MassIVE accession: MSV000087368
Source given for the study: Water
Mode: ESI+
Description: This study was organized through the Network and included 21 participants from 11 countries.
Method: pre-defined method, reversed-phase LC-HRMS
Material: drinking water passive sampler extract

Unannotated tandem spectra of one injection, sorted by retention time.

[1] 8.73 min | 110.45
ions <- data.frame(peak_mz = c(51.022, 55.053, 58.064, 59.072, 62.927, 64.925, 65.037, 67.052, 77.037, 79.051, 79.053, 91.050, 91.052, 93.044),
  intensity = c(5, 7, 100, 28, 26, 8, 10, 7, 15, 6, 8, 7, 9, 7))

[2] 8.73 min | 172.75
ions <- data.frame(peak_mz = c(55.053, 67.053, 77.036, 77.038, 79.052, 91.052, 105.068, 115.051, 119.083, 128.059, 129.067, 131.083, 135.042, 146.022),
  intensity = c(73, 88, 46, 54, 49, 92, 97, 60, 60, 54, 44, 39, 55, 100))

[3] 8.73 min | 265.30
ions <- data.frame(peak_mz = c(91.054, 105.070, 119.083, 131.086, 133.098, 135.078, 143.083, 143.086, 145.098, 145.102, 157.099, 159.112, 159.115, 187.110),
  intensity = c(68, 85, 95, 84, 64, 63, 100, 64, 65, 73, 76, 64, 84, 70))

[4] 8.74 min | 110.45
ions <- data.frame(peak_mz = c(51.022, 55.051, 55.053, 58.064, 59.072, 62.927, 64.925, 65.036, 67.053, 77.037, 79.052, 91.051, 91.054, 93.042),
  intensity = c(5, 7, 9, 100, 31, 22, 6, 12, 6, 12, 10, 8, 8, 6))

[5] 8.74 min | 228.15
ions <- data.frame(peak_mz = c(57.068, 79.053, 91.052, 93.069, 95.085, 105.067, 107.084, 119.083, 129.067, 131.086, 133.099, 143.081, 148.018, 209.151),
  intensity = c(63, 58, 77, 76, 56, 97, 58, 100, 57, 56, 62, 56, 78, 83))

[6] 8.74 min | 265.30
ions <- data.frame(peak_mz = c(105.067, 119.080, 119.083, 133.099, 142.074, 143.083, 145.098, 145.102, 155.084, 157.101, 159.115, 169.096, 169.100, 171.114),
  intensity = c(94, 68, 77, 63, 62, 82, 98, 72, 61, 100, 83, 67, 63, 65))

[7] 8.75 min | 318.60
ions <- data.frame(peak_mz = c(119.082, 131.083, 133.099, 145.098, 149.094, 171.116, 237.091, 255.098, 255.102, 255.107, 295.132, 313.141, 313.151, 315.164),
  intensity = c(43, 40, 39, 43, 43, 57, 97, 48, 57, 40, 41, 100, 41, 44))

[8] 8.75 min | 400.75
ions <- data.frame(peak_mz = c(205.130, 373.164, 374.242, 375.171, 375.177, 375.185, 385.167, 387.161, 387.167, 387.175, 389.158, 389.175, 389.189, 389.194),
  intensity = c(100, 60, 62, 70, 76, 80, 63, 74, 65, 69, 66, 69, 66, 69))

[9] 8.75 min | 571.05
ions <- data.frame(peak_mz = c(513.211, 513.246, 515.207, 515.223, 515.239, 517.220, 525.213, 527.261, 529.210, 529.239, 531.237, 543.230, 555.225, 557.231),
  intensity = c(71, 88, 68, 75, 73, 100, 62, 58, 72, 67, 59, 60, 67, 68))

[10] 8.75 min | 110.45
ions <- data.frame(peak_mz = c(51.022, 55.052, 58.064, 59.072, 62.927, 64.925, 65.036, 65.039, 67.051, 77.037, 77.041, 79.052, 91.055, 93.042),
  intensity = c(6, 7, 100, 27, 22, 5, 8, 7, 5, 14, 7, 7, 8, 6))

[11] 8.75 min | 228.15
ions <- data.frame(peak_mz = c(55.053, 57.068, 91.052, 91.055, 93.067, 95.083, 105.067, 107.082, 119.083, 129.069, 133.098, 145.100, 148.018, 209.153),
  intensity = c(56, 70, 72, 52, 61, 52, 100, 54, 100, 51, 52, 57, 67, 91))

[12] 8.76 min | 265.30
ions <- data.frame(peak_mz = c(105.067, 119.083, 129.067, 131.081, 143.083, 145.099, 145.104, 155.084, 157.099, 159.078, 159.113, 170.108, 171.116, 199.113),
  intensity = c(83, 100, 54, 74, 88, 71, 53, 53, 59, 77, 57, 53, 51, 55))

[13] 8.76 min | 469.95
ions <- data.frame(peak_mz = c(441.192, 443.169, 443.208, 445.193, 447.210, 453.182, 455.198, 457.180, 457.219, 459.166, 459.193, 459.214, 463.224, 467.203),
  intensity = c(70, 76, 71, 100, 73, 67, 99, 78, 83, 63, 79, 67, 62, 68))

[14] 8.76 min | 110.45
ions <- data.frame(peak_mz = c(51.021, 55.052, 58.064, 59.072, 62.927, 64.926, 65.037, 66.033, 67.053, 77.038, 79.052, 91.051, 93.043, 105.068),
  intensity = c(5, 8, 100, 23, 19, 5, 9, 3, 4, 10, 8, 9, 6, 4))

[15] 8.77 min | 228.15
ions <- data.frame(peak_mz = c(57.068, 91.051, 93.069, 105.068, 107.084, 119.083, 129.067, 131.083, 143.083, 145.100, 148.017, 148.020, 157.098, 209.153),
  intensity = c(67, 82, 83, 100, 61, 92, 62, 73, 58, 56, 65, 66, 57, 77))

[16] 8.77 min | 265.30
ions <- data.frame(peak_mz = c(105.067, 107.085, 119.083, 131.081, 131.084, 131.088, 143.083, 143.087, 145.097, 145.102, 157.098, 157.103, 159.078, 171.112),
  intensity = c(100, 56, 96, 71, 55, 52, 86, 50, 62, 64, 77, 57, 60, 65))

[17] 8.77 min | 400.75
ions <- data.frame(peak_mz = c(179.118, 204.137, 205.129, 205.133, 372.346, 372.360, 373.167, 374.242, 375.180, 387.175, 389.189, 390.359, 391.358, 391.366),
  intensity = c(28, 20, 37, 38, 24, 19, 19, 21, 20, 25, 19, 100, 21, 22))

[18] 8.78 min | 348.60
ions <- data.frame(peak_mz = c(119.082, 121.063, 133.101, 145.099, 149.094, 157.101, 161.094, 331.160, 331.185, 333.155, 333.168, 343.150, 345.164, 345.171),
  intensity = c(60, 42, 46, 52, 44, 58, 49, 45, 42, 44, 44, 57, 70, 100))

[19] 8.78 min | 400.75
ions <- data.frame(peak_mz = c(152.104, 179.113, 179.118, 205.133, 354.334, 354.339, 372.343, 375.177, 387.170, 387.178, 389.183, 390.356, 390.361, 391.363),
  intensity = c(6, 7, 9, 13, 12, 12, 21, 6, 6, 6, 7, 97, 100, 16))

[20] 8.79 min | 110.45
ions <- data.frame(peak_mz = c(51.022, 55.052, 58.064, 59.072, 62.928, 64.926, 65.037, 67.053, 77.037, 79.053, 91.052, 91.055, 93.044, 105.067),
  intensity = c(6, 7, 100, 33, 25, 8, 12, 6, 14, 10, 11, 10, 6, 5))

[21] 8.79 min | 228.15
ions <- data.frame(peak_mz = c(55.053, 91.052, 93.069, 105.067, 119.083, 131.083, 131.086, 133.100, 141.069, 143.082, 143.085, 145.100, 157.098, 209.153),
  intensity = c(63, 96, 87, 100, 100, 76, 64, 59, 62, 66, 60, 74, 63, 73))

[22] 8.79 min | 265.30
ions <- data.frame(peak_mz = c(91.054, 105.066, 105.068, 119.080, 119.083, 131.083, 133.101, 143.083, 145.097, 145.100, 157.099, 169.102, 173.094, 183.114),
  intensity = c(56, 66, 66, 58, 78, 71, 56, 69, 57, 67, 100, 53, 55, 66))

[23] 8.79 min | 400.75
ions <- data.frame(peak_mz = c(179.115, 205.131, 205.135, 354.336, 372.349, 373.165, 373.352, 387.175, 389.192, 389.197, 390.361, 391.349, 391.360, 392.364),
  intensity = c(4, 6, 5, 13, 23, 4, 5, 4, 5, 4, 100, 7, 20, 5))

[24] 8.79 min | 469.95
ions <- data.frame(peak_mz = c(437.214, 441.177, 441.198, 443.187, 443.205, 445.178, 445.214, 453.188, 455.198, 457.183, 457.222, 459.160, 459.199, 467.203),
  intensity = c(55, 77, 90, 75, 72, 67, 61, 76, 58, 68, 100, 73, 73, 66))

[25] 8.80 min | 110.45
ions <- data.frame(peak_mz = c(51.022, 55.052, 58.064, 59.072, 62.927, 64.924, 64.926, 65.037, 67.053, 77.038, 79.053, 91.052, 93.042, 93.046),
  intensity = c(5, 8, 100, 30, 25, 5, 5, 8, 6, 15, 7, 9, 5, 5))

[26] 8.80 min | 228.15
ions <- data.frame(peak_mz = c(55.052, 79.052, 91.054, 93.069, 95.083, 105.068, 119.083, 128.060, 131.081, 131.084, 133.100, 143.083, 145.100, 157.099),
  intensity = c(61, 55, 70, 62, 56, 100, 88, 65, 52, 59, 59, 55, 61, 59))

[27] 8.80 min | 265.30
ions <- data.frame(peak_mz = c(105.068, 117.068, 119.085, 129.067, 131.081, 131.084, 143.083, 145.100, 157.099, 159.113, 159.117, 171.114, 171.118, 173.096),
  intensity = c(90, 59, 77, 61, 59, 80, 92, 81, 100, 57, 83, 59, 58, 65))

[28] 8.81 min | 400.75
ions <- data.frame(peak_mz = c(354.336, 354.349, 372.349, 373.346, 373.352, 385.167, 387.178, 387.184, 389.194, 390.358, 391.358, 391.363, 391.369, 392.361),
  intensity = c(11, 4, 17, 3, 4, 3, 3, 3, 3, 100, 13, 15, 11, 3))

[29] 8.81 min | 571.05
ions <- data.frame(peak_mz = c(513.228, 515.224, 515.230, 515.243, 515.255, 517.204, 517.230, 517.255, 519.221, 529.233, 529.246, 545.241, 549.274, 557.241),
  intensity = c(100, 59, 60, 64, 91, 63, 64, 61, 59, 67, 65, 84, 85, 65))

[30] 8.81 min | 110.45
ions <- data.frame(peak_mz = c(51.021, 55.052, 58.064, 59.072, 62.927, 64.926, 65.037, 67.053, 77.037, 79.052, 79.055, 91.052, 93.043, 105.067),
  intensity = c(6, 7, 100, 33, 26, 7, 11, 7, 13, 6, 6, 12, 6, 4))

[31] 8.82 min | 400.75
ions <- data.frame(peak_mz = c(354.334, 354.342, 372.346, 372.360, 373.354, 375.174, 387.178, 389.175, 389.189, 389.194, 390.358, 391.166, 391.355, 391.360),
  intensity = c(11, 9, 18, 5, 4, 3, 3, 3, 3, 4, 100, 3, 11, 13))

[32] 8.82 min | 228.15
ions <- data.frame(peak_mz = c(55.053, 77.037, 79.053, 91.051, 91.054, 93.069, 105.068, 107.082, 119.083, 131.083, 133.098, 135.079, 143.085, 145.100),
  intensity = c(61, 50, 56, 64, 76, 56, 100, 55, 89, 70, 57, 62, 60, 64))

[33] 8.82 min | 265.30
ions <- data.frame(peak_mz = c(105.067, 107.084, 119.085, 121.062, 131.083, 143.081, 143.085, 145.100, 157.099, 159.078, 159.113, 169.100, 171.116, 173.094),
  intensity = c(71, 65, 100, 64, 71, 77, 73, 82, 97, 75, 74, 73, 77, 70))

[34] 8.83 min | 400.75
ions <- data.frame(peak_mz = c(354.336, 372.343, 373.165, 373.200, 375.177, 385.159, 385.175, 387.181, 389.153, 389.203, 390.361, 391.358, 399.144, 399.181),
  intensity = c(11, 17, 8, 8, 9, 7, 7, 9, 6, 8, 100, 18, 6, 6))

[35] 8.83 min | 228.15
ions <- data.frame(peak_mz = c(55.052, 79.052, 91.052, 93.067, 93.070, 105.068, 119.083, 129.069, 131.084, 133.100, 143.083, 145.097, 145.100, 157.098),
  intensity = c(58, 65, 84, 68, 53, 89, 100, 51, 56, 49, 59, 59, 57, 55))

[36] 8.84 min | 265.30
ions <- data.frame(peak_mz = c(105.067, 119.085, 131.083, 133.098, 142.077, 145.099, 157.096, 159.113, 159.119, 173.092, 173.131, 175.111, 187.110, 199.111),
  intensity = c(94, 99, 79, 81, 70, 100, 74, 69, 69, 66, 69, 77, 74, 67))

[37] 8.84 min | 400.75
ions <- data.frame(peak_mz = c(205.134, 354.331, 372.351, 373.159, 373.194, 375.182, 377.175, 385.195, 387.178, 389.161, 389.192, 390.356, 391.363, 399.175),
  intensity = c(15, 15, 20, 24, 17, 20, 15, 17, 22, 18, 19, 100, 21, 17))

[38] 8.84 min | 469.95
ions <- data.frame(peak_mz = c(441.195, 441.224, 443.169, 443.208, 445.181, 445.223, 449.207, 455.207, 457.174, 457.219, 459.199, 459.220, 461.214, 467.245),
  intensity = c(87, 70, 72, 100, 80, 92, 71, 87, 80, 90, 98, 79, 72, 89))

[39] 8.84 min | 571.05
ions <- data.frame(peak_mz = c(513.199, 523.252, 525.226, 525.268, 527.261, 529.207, 529.239, 539.229, 541.265, 543.253, 557.228, 557.244, 557.261, 567.203),
  intensity = c(74, 70, 76, 72, 70, 72, 100, 70, 69, 74, 70, 89, 74, 75))

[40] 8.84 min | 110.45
ions <- data.frame(peak_mz = c(51.022, 55.052, 58.064, 59.071, 62.928, 65.037, 67.053, 67.055, 77.037, 79.053, 91.051, 91.054, 93.043, 105.067),
  intensity = c(6, 10, 100, 29, 26, 12, 7, 6, 18, 7, 12, 11, 8, 5))

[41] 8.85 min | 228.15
ions <- data.frame(peak_mz = c(55.053, 77.037, 91.052, 93.067, 105.068, 107.084, 117.068, 119.085, 129.069, 131.084, 141.067, 143.083, 145.097, 157.098),
  intensity = c(54, 47, 62, 66, 100, 47, 55, 81, 51, 59, 48, 49, 50, 47))

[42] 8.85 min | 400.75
ions <- data.frame(peak_mz = c(373.159, 373.165, 373.194, 375.171, 375.177, 375.182, 385.156, 385.162, 387.170, 387.175, 389.183, 389.192, 390.356, 390.361),
  intensity = c(42, 39, 37, 37, 39, 44, 44, 41, 49, 46, 42, 37, 100, 71))

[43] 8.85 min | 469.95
ions <- data.frame(peak_mz = c(441.197, 443.155, 443.196, 445.187, 447.201, 449.204, 453.187, 453.202, 455.198, 457.183, 457.216, 459.199, 459.226, 461.214),
  intensity = c(60, 61, 58, 47, 52, 47, 58, 58, 51, 100, 61, 52, 46, 44))

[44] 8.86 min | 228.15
ions <- data.frame(peak_mz = c(55.053, 79.053, 91.054, 93.069, 105.068, 107.082, 119.083, 119.086, 129.070, 131.083, 133.098, 133.101, 143.083, 145.099),
  intensity = c(67, 54, 80, 58, 100, 53, 81, 83, 72, 67, 54, 56, 74, 56))

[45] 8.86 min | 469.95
ions <- data.frame(peak_mz = c(441.192, 443.202, 445.178, 445.217, 447.224, 455.189, 455.204, 457.183, 457.204, 457.216, 457.228, 459.172, 459.214, 467.190),
  intensity = c(66, 85, 60, 80, 60, 64, 69, 79, 74, 78, 64, 100, 63, 60))

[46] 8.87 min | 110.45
ions <- data.frame(peak_mz = c(51.021, 55.052, 55.055, 58.064, 59.072, 62.927, 64.925, 65.038, 66.033, 67.053, 77.037, 79.051, 91.054, 93.043),
  intensity = c(7, 9, 5, 100, 32, 33, 9, 11, 6, 6, 16, 7, 11, 6))

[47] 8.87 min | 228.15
ions <- data.frame(peak_mz = c(55.054, 79.053, 91.052, 91.055, 93.067, 105.067, 105.070, 119.083, 131.081, 131.084, 133.098, 133.101, 143.081, 157.099),
  intensity = c(67, 62, 82, 80, 86, 87, 94, 100, 66, 75, 68, 62, 71, 70))

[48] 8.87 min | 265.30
ions <- data.frame(peak_mz = c(105.068, 105.071, 119.082, 119.085, 129.069, 131.081, 143.083, 145.099, 157.098, 159.078, 159.112, 159.115, 171.114, 183.118),
  intensity = c(79, 54, 61, 67, 79, 75, 62, 83, 100, 56, 63, 72, 64, 62))

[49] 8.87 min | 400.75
ions <- data.frame(peak_mz = c(152.104, 179.116, 205.134, 373.167, 374.245, 375.174, 383.180, 387.178, 389.147, 389.186, 390.358, 393.195, 397.200, 399.178),
  intensity = c(58, 80, 96, 42, 79, 51, 36, 70, 40, 52, 100, 38, 38, 43))

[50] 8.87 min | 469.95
ions <- data.frame(peak_mz = c(439.180, 441.180, 441.186, 443.166, 443.193, 443.199, 445.181, 449.221, 455.204, 457.180, 457.189, 457.225, 457.252, 459.232),
  intensity = c(87, 75, 71, 71, 72, 86, 75, 100, 81, 71, 78, 72, 71, 71))

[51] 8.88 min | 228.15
ions <- data.frame(peak_mz = c(91.052, 93.067, 105.067, 105.070, 119.082, 128.059, 129.069, 131.081, 131.086, 133.098, 133.101, 143.081, 143.085, 145.099),
  intensity = c(83, 54, 100, 90, 98, 50, 55, 63, 58, 60, 56, 49, 55, 56))

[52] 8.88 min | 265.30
ions <- data.frame(peak_mz = c(105.066, 105.068, 107.084, 117.067, 119.082, 119.086, 129.067, 131.084, 143.081, 143.087, 145.100, 157.098, 159.113, 173.094),
  intensity = c(65, 78, 62, 61, 69, 69, 64, 78, 72, 67, 69, 100, 62, 66))

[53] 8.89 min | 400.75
ions <- data.frame(peak_mz = c(152.106, 179.113, 179.116, 179.120, 205.128, 205.134, 374.236, 374.245, 387.173, 387.181, 390.347, 390.353, 390.358, 390.364),
  intensity = c(53, 67, 80, 50, 100, 98, 70, 84, 51, 43, 48, 88, 79, 82))

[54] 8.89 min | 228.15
ions <- data.frame(peak_mz = c(79.053, 91.052, 93.069, 105.067, 107.084, 115.052, 119.083, 129.065, 129.069, 131.083, 133.098, 143.082, 145.099, 157.098),
  intensity = c(51, 90, 62, 100, 49, 47, 88, 47, 56, 81, 50, 50, 57, 58))

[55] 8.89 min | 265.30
ions <- data.frame(peak_mz = c(105.067, 105.070, 107.084, 119.082, 119.085, 131.083, 143.083, 145.100, 155.086, 157.098, 157.101, 159.113, 161.096, 171.118),
  intensity = c(86, 74, 70, 72, 75, 70, 100, 76, 74, 81, 77, 78, 70, 67))

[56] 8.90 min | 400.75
ions <- data.frame(peak_mz = c(152.106, 179.115, 204.134, 205.137, 373.165, 374.239, 375.174, 375.247, 387.142, 387.178, 389.189, 390.364, 397.164, 399.183),
  intensity = c(48, 100, 40, 84, 43, 78, 43, 40, 44, 46, 52, 85, 42, 46))

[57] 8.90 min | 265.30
ions <- data.frame(peak_mz = c(105.066, 105.070, 119.083, 131.084, 133.062, 143.085, 145.099, 147.077, 157.098, 157.103, 159.078, 159.113, 171.116, 173.092),
  intensity = c(84, 75, 100, 77, 58, 77, 74, 62, 90, 71, 65, 74, 61, 62))

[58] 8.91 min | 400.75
ions <- data.frame(peak_mz = c(145.097, 179.117, 205.133, 373.162, 373.192, 374.237, 375.169, 375.215, 387.178, 389.161, 389.192, 390.356, 391.177, 399.178),
  intensity = c(56, 92, 92, 85, 74, 94, 70, 56, 73, 83, 76, 100, 62, 71))

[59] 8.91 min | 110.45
ions <- data.frame(peak_mz = c(51.021, 55.053, 58.064, 59.072, 62.928, 64.924, 64.926, 65.037, 67.052, 77.037, 79.052, 91.051, 91.054, 93.044),
  intensity = c(7, 8, 100, 26, 22, 6, 6, 9, 7, 12, 6, 9, 8, 6))

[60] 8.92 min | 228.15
ions <- data.frame(peak_mz = c(55.052, 79.053, 91.052, 93.069, 105.068, 119.083, 129.070, 131.081, 131.084, 142.077, 143.082, 145.100, 157.099, 159.115),
  intensity = c(54, 64, 91, 73, 100, 92, 59, 56, 54, 52, 55, 64, 69, 49))

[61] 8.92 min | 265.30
ions <- data.frame(peak_mz = c(105.068, 119.083, 129.067, 131.084, 133.100, 142.121, 143.083, 145.097, 145.100, 157.099, 159.082, 159.113, 171.116, 181.098),
  intensity = c(73, 64, 58, 51, 56, 48, 75, 56, 76, 100, 48, 54, 63, 60))

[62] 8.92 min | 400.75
ions <- data.frame(peak_mz = c(179.118, 205.127, 373.154, 373.189, 373.205, 374.237, 375.177, 385.164, 387.167, 387.178, 389.159, 389.186, 390.356, 399.178),
  intensity = c(66, 73, 65, 70, 71, 67, 83, 68, 70, 70, 69, 100, 58, 63))

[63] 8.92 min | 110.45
ions <- data.frame(peak_mz = c(51.021, 55.052, 58.064, 59.071, 59.075, 62.927, 64.925, 65.035, 65.037, 77.038, 79.052, 91.054, 93.042, 93.044),
  intensity = c(7, 9, 100, 24, 9, 31, 7, 8, 12, 14, 9, 10, 5, 6))

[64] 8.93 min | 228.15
ions <- data.frame(peak_mz = c(55.052, 91.052, 93.069, 105.068, 107.084, 119.083, 121.063, 129.067, 131.083, 133.100, 142.076, 145.100, 157.098, 159.115),
  intensity = c(53, 80, 71, 100, 55, 97, 52, 63, 61, 59, 50, 75, 57, 56))

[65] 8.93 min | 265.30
ions <- data.frame(peak_mz = c(105.067, 105.071, 107.082, 119.082, 119.083, 131.083, 143.083, 145.099, 155.084, 157.099, 159.112, 169.098, 171.114, 173.094),
  intensity = c(93, 63, 60, 82, 82, 73, 65, 76, 59, 100, 63, 61, 76, 82))

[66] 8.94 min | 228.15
ions <- data.frame(peak_mz = c(91.052, 93.069, 105.068, 115.052, 119.083, 119.086, 128.061, 129.069, 131.083, 133.101, 143.082, 145.097, 145.100, 157.099),
  intensity = c(75, 67, 100, 51, 78, 64, 53, 56, 58, 54, 59, 60, 57, 56))

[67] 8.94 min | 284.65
ions <- data.frame(peak_mz = c(62.996, 62.999, 63.001, 98.980, 98.983, 105.068, 119.080, 119.085, 124.998, 131.084, 145.097, 157.099, 159.115, 181.098),
  intensity = c(46, 100, 62, 60, 74, 47, 46, 43, 51, 43, 44, 60, 49, 43))

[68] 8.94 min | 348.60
ions <- data.frame(peak_mz = c(119.082, 119.085, 133.098, 135.079, 145.097, 213.125, 328.162, 331.190, 331.211, 331.216, 331.231, 332.216, 341.177, 345.166),
  intensity = c(35, 42, 33, 39, 46, 34, 33, 33, 81, 100, 32, 33, 34, 35))

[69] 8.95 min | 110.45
ions <- data.frame(peak_mz = c(51.022, 55.051, 55.053, 58.064, 59.072, 62.927, 65.037, 77.037, 77.041, 79.051, 79.053, 91.052, 93.042, 93.044),
  intensity = c(7, 8, 10, 100, 27, 25, 13, 17, 8, 8, 10, 10, 7, 7))

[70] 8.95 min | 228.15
ions <- data.frame(peak_mz = c(77.037, 91.052, 91.055, 93.066, 93.069, 105.067, 119.083, 131.083, 133.101, 142.079, 143.082, 143.085, 145.102, 157.098),
  intensity = c(47, 70, 67, 56, 56, 100, 92, 60, 60, 49, 54, 59, 53, 48))

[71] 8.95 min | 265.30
ions <- data.frame(peak_mz = c(105.066, 105.068, 119.082, 119.086, 129.067, 142.123, 143.085, 145.099, 145.102, 157.099, 159.112, 159.117, 171.116, 173.092),
  intensity = c(62, 72, 82, 71, 62, 60, 63, 69, 57, 100, 77, 59, 56, 55))

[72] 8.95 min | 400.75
ions <- data.frame(peak_mz = c(152.104, 152.107, 179.117, 179.122, 204.136, 205.133, 205.141, 373.200, 374.239, 374.247, 375.177, 387.173, 387.186, 389.197),
  intensity = c(42, 42, 84, 36, 48, 100, 50, 35, 73, 75, 35, 37, 35, 44))

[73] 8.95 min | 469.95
ions <- data.frame(peak_mz = c(374.239, 439.189, 441.183, 443.161, 443.199, 445.187, 445.217, 453.185, 455.195, 457.171, 457.222, 459.196, 459.238, 461.223),
  intensity = c(69, 62, 75, 66, 75, 85, 78, 68, 100, 64, 78, 72, 64, 81))

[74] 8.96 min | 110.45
ions <- data.frame(peak_mz = c(51.022, 55.052, 58.064, 59.072, 62.927, 64.926, 65.036, 65.038, 67.053, 77.037, 79.052, 91.050, 91.052, 93.043),
  intensity = c(5, 7, 100, 28, 27, 6, 8, 7, 6, 11, 6, 5, 8, 6))

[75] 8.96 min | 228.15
ions <- data.frame(peak_mz = c(79.052, 91.052, 91.055, 93.066, 93.069, 105.068, 107.085, 115.052, 117.070, 119.083, 131.084, 143.085, 145.099, 157.099),
  intensity = c(64, 80, 55, 69, 76, 100, 59, 60, 61, 87, 58, 65, 62, 56))

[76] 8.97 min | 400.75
ions <- data.frame(peak_mz = c(152.102, 152.107, 179.117, 179.124, 204.137, 205.133, 325.163, 373.157, 374.242, 374.247, 375.215, 387.176, 387.181, 389.195),
  intensity = c(43, 44, 91, 26, 35, 100, 22, 23, 73, 65, 22, 24, 26, 32))

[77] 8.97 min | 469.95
ions <- data.frame(peak_mz = c(439.174, 439.212, 441.195, 443.170, 443.196, 445.205, 447.201, 453.221, 455.213, 457.192, 457.219, 459.196, 459.208, 467.200),
  intensity = c(81, 88, 90, 89, 86, 94, 78, 76, 81, 85, 87, 98, 100, 86))

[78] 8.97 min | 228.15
ions <- data.frame(peak_mz = c(77.037, 79.052, 91.054, 93.069, 105.068, 119.085, 129.066, 129.070, 131.081, 131.084, 133.098, 143.085, 145.099, 157.099),
  intensity = c(52, 70, 96, 60, 97, 100, 60, 50, 46, 52, 51, 51, 46, 47))

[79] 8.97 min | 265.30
ions <- data.frame(peak_mz = c(93.069, 105.068, 107.087, 119.083, 119.086, 131.083, 135.081, 143.083, 143.087, 145.099, 157.099, 157.103, 159.113, 171.112),
  intensity = c(59, 100, 57, 72, 72, 76, 53, 72, 56, 65, 68, 65, 56, 61))

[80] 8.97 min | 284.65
ions <- data.frame(peak_mz = c(62.999, 98.982, 98.986, 119.082, 124.999, 143.082, 145.097, 145.100, 157.101, 160.976, 173.096, 227.140, 233.068, 233.073),
  intensity = c(100, 93, 67, 47, 57, 48, 42, 57, 54, 49, 43, 73, 48, 55))

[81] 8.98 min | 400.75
ions <- data.frame(peak_mz = c(152.106, 179.117, 179.120, 204.137, 204.141, 205.133, 205.137, 374.245, 375.185, 387.173, 387.178, 387.189, 389.195, 399.181),
  intensity = c(44, 95, 69, 38, 31, 100, 98, 80, 24, 26, 31, 29, 29, 26))

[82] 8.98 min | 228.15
ions <- data.frame(peak_mz = c(58.064, 91.051, 91.054, 93.069, 105.068, 119.083, 129.069, 131.084, 133.099, 142.076, 143.083, 145.097, 145.100, 157.101),
  intensity = c(59, 68, 73, 62, 100, 81, 67, 64, 60, 56, 70, 64, 80, 57))

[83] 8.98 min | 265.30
ions <- data.frame(peak_mz = c(88.020, 105.067, 105.070, 119.086, 131.083, 133.099, 143.083, 145.098, 145.102, 157.098, 157.101, 169.098, 171.116, 211.111),
  intensity = c(75, 75, 92, 77, 67, 92, 65, 67, 67, 64, 100, 77, 67, 64))

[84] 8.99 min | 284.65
ions <- data.frame(peak_mz = c(62.997, 63.001, 98.982, 119.083, 131.083, 133.099, 143.086, 157.101, 160.973, 160.976, 173.092, 185.051, 233.073, 233.077),
  intensity = c(85, 74, 100, 47, 61, 43, 49, 46, 43, 43, 43, 47, 70, 56))

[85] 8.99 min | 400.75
ions <- data.frame(peak_mz = c(152.106, 179.115, 179.118, 179.126, 204.134, 205.130, 205.134, 289.188, 374.236, 374.242, 374.253, 387.175, 387.186, 389.194),
  intensity = c(42, 73, 85, 31, 30, 100, 79, 30, 58, 70, 42, 43, 38, 31))

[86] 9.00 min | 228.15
ions <- data.frame(peak_mz = c(55.052, 79.052, 91.052, 93.069, 105.068, 119.082, 119.085, 128.059, 129.069, 131.083, 143.083, 145.097, 145.100, 157.099),
  intensity = c(48, 52, 99, 61, 100, 83, 88, 57, 52, 66, 55, 47, 51, 61))

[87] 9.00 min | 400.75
ions <- data.frame(peak_mz = c(152.107, 179.118, 205.134, 373.194, 373.200, 374.234, 374.245, 374.253, 375.163, 375.179, 385.167, 387.178, 387.184, 389.191),
  intensity = c(50, 70, 100, 62, 57, 45, 61, 52, 63, 51, 53, 52, 64, 51))

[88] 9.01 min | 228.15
ions <- data.frame(peak_mz = c(79.052, 91.052, 91.055, 93.069, 105.067, 105.070, 117.068, 119.083, 129.067, 131.083, 133.099, 143.083, 145.098, 157.098),
  intensity = c(54, 71, 62, 68, 91, 100, 51, 96, 51, 54, 51, 52, 74, 67))

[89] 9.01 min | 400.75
ions <- data.frame(peak_mz = c(179.113, 205.130, 373.167, 373.197, 375.179, 385.197, 387.170, 387.178, 387.184, 387.189, 389.183, 389.189, 391.152, 391.177),
  intensity = c(63, 71, 59, 62, 60, 56, 56, 68, 82, 83, 58, 100, 61, 55))

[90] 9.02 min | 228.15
ions <- data.frame(peak_mz = c(91.054, 93.069, 105.067, 105.070, 107.085, 119.085, 128.061, 129.069, 131.086, 133.098, 143.081, 145.097, 145.102, 196.076),
  intensity = c(99, 91, 100, 98, 57, 99, 59, 81, 68, 71, 65, 61, 60, 56))

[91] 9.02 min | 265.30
ions <- data.frame(peak_mz = c(105.068, 107.084, 119.083, 119.086, 131.083, 133.099, 145.098, 145.102, 147.084, 155.082, 157.098, 159.117, 169.100, 171.118),
  intensity = c(88, 66, 100, 66, 66, 76, 74, 70, 62, 71, 98, 62, 66, 84))
